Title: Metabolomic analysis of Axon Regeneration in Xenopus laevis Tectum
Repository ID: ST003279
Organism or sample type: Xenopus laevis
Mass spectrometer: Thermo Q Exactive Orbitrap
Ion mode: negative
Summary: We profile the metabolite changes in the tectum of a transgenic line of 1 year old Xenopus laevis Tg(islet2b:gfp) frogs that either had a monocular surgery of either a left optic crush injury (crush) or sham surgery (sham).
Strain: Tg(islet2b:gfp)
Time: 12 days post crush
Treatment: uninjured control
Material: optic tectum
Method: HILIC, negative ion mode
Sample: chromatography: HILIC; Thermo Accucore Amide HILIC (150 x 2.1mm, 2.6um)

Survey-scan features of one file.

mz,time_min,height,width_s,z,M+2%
134.864,14.60,9.7e4,3,-,-
116.928,14.60,8.9e4,7,-,-
153.868,14.60,8.2e4,7,-,-
123.901,14.60,7.5e4,7,-,-
155.865,14.60,5.6e4,6,-,-
132.899,14.60,5.5e4,4,-,-
169.833,14.60,5.4e4,12,-,-
132.923,14.60,4.2e4,6,-,-
125.899,14.60,3.1e4,7,-,-
125.898,14.60,2.4e4,7,-,-
182.022,14.60,2.4e4,7,-,-
174.839,14.60,2.0e4,6,-,-
142.928,14.60,2.0e4,8,-,-
280.071,14.60,1.7e4,7,-,-
172.093,14.60,1.6e4,10,1,-
172.842,14.60,1.4e4,7,-,-
116.920,14.60,1.4e4,8,-,-
155.873,14.60,1.3e4,7,-,-
211.973,14.60,1.3e4,7,-,-
248.961,14.60,1.2e4,5,-,-
172.027,14.60,1.1e4,10,-,-
117.928,14.60,1.0e4,8,-,-
138.859,14.60,9.2e3,14,-,-
163.897,14.60,9.0e3,7,-,-
395.176,14.60,8.8e3,9,-,-
154.868,14.60,8.8e3,8,-,-
184.019,14.60,8.6e3,6,-,-
157.862,14.60,8.4e3,6,-,-
84.950,14.61,1.1e5,5,-,-
142.909,14.65,1.0e4,10,-,-
132.867,14.67,1.2e5,7,-,-
136.862,14.67,3.4e4,12,-,-
140.912,14.67,1.9e4,8,-,-
259.816,14.67,1.7e4,6,-,-
134.865,14.68,6.9e4,10,-,-
134.865,14.68,4.1e4,6,-,-
221.852,14.68,2.2e4,7,-,-
127.000,14.68,1.3e4,14,-,-
248.961,14.68,8.8e3,14,-,-
180.972,14.70,1.5e4,6,-,-
105.018,14.72,1.4e5,3,-,-
134.864,14.72,7.6e4,8,-,-
188.897,14.72,3.0e4,7,-,-
119.034,14.72,2.7e4,7,-,-
107.993,14.72,1.9e4,7,-,-
167.931,14.72,1.7e4,10,-,-
102.956,14.72,1.6e4,7,-,-
161.841,14.72,1.4e4,10,-,-
119.946,14.72,1.4e4,12,-,-
159.844,14.72,1.3e4,10,-,-
129.975,14.72,1.1e4,5,-,-
142.909,14.72,1.1e4,13,-,-
146.965,14.72,1.0e4,15,-,-
162.842,14.72,9.0e3,8,-,-
80.974,14.77,2.2e5,13,-,-
180.973,14.79,1.9e4,9,-,-
221.852,14.81,5.6e4,6,-,-
439.685,14.81,5.4e4,6,-,-
437.688,14.81,2.4e4,5,-,-
223.849,14.81,1.9e4,7,-,-
445.676,14.81,1.7e4,5,-,-
471.710,14.81,1.1e4,3,-,-
413.650,14.82,8.0e4,4,-,-
162.838,14.82,6.9e4,3,-,-
411.653,14.82,6.2e4,4,-,-
219.855,14.82,6.0e4,7,-,-
441.682,14.82,5.5e4,6,-,-
415.647,14.82,4.9e4,4,-,-
443.679,14.82,3.6e4,5,-,-
409.657,14.82,2.5e4,4,-,-
150.889,14.82,2.4e4,7,-,-
179.892,14.82,2.4e4,3,-,-
164.835,14.82,2.1e4,5,-,-
105.959,14.82,2.1e4,8,-,-
68.994,14.82,2.0e4,3,-,-
417.645,14.82,1.9e4,4,-,-
220.814,14.82,1.3e4,6,-,-
177.844,14.82,1.1e4,7,-,-
469.713,14.82,1.1e4,5,-,-
467.716,14.82,1.1e4,5,-,-
195.816,14.82,9.8e3,8,-,-
199.800,14.82,9.3e3,9,-,-
202.802,14.82,8.7e3,15,-,-
134.895,14.84,3.8e4,4,-,-
193.815,14.86,1.8e5,6,-,-
132.867,14.86,8.7e4,7,-,-
205.839,14.86,7.6e4,8,-,-
207.837,14.86,7.2e4,8,-,-
92.927,14.86,4.2e4,4,-,-
94.924,14.86,3.4e4,5,-,-
116.003,14.86,2.9e4,5,-,-
164.835,14.86,2.2e4,7,-,-
171.860,14.86,2.0e4,8,-,-
181.889,14.86,1.4e4,5,-,-
101.947,14.86,1.3e4,7,-,-
70.945,14.86,1.1e4,6,-,-
96.986,14.86,9.8e3,5,-,-
118.930,14.86,9.6e3,10,-,-
181.837,14.86,9.3e3,6,-,-
172.027,14.86,9.3e3,6,-,-
